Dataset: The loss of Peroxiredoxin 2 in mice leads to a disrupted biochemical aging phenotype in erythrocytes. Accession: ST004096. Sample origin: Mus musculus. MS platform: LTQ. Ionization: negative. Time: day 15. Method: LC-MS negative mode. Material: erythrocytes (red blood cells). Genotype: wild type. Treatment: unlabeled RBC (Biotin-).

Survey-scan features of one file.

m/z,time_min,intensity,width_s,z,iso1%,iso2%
442.1,6.49,1.1e3,4,-,-,-
354.7,6.49,1.1e3,6,-,-,-
226.1,6.50,2.2e3,9,-,-,-
351.3,6.50,2.2e3,3,-,-,-
344.6,6.50,1.3e3,7,-,-,-
236.1,6.50,1.0e3,10,-,-,-
376.5,6.50,9.4e2,2,-,-,-
435.3,6.50,9.4e2,5,-,-,-
355.9,6.50,1.0e3,4,-,-,-
484.7,6.50,1.0e3,5,-,-,-
493.2,6.50,9.6e2,3,-,-,-
468.5,6.50,9.5e2,4,-,-,-
379.3,6.51,1.9e3,2,-,-,-
296.6,6.51,1.4e3,2,-,-,-
486.8,6.51,1.1e3,2,-,-,-
436.5,6.51,1.0e3,3,-,-,-
402.1,6.51,1.0e3,4,-,-,-
324.3,6.52,1.2e3,5,-,-,-
309.3,6.52,1.1e3,4,-,-,-
342.0,6.52,1.1e3,3,-,-,-
397.7,6.52,9.6e2,4,-,-,-
414.1,6.52,1.8e3,3,-,-,-
415.4,6.52,1.2e3,4,-,-,-
392.7,6.52,1.2e3,3,-,-,-
304.7,6.52,1.0e3,5,-,-,-
516.7,6.53,1.1e3,2,-,-,-
401.6,6.53,9.6e2,8,-,-,-
466.5,6.53,9.2e2,1,-,-,-
195.0,6.54,8.6e3,9,-,-,-
239.1,6.54,2.6e3,6,-,-,-
234.0,6.54,1.3e3,3,-,-,-
386.9,6.54,1.0e3,2,-,-,-
504.3,6.54,9.7e2,4,-,-,-
194.2,6.55,3.9e3,9,-,-,-
244.5,6.55,2.7e3,4,-,-,-
455.6,6.55,2.0e3,2,-,-,-
450.0,6.55,1.2e3,5,-,-,-
398.7,6.55,1.2e3,6,-,-,-
380.0,6.55,1.0e3,6,-,-,-
290.6,6.55,9.8e2,5,-,-,-
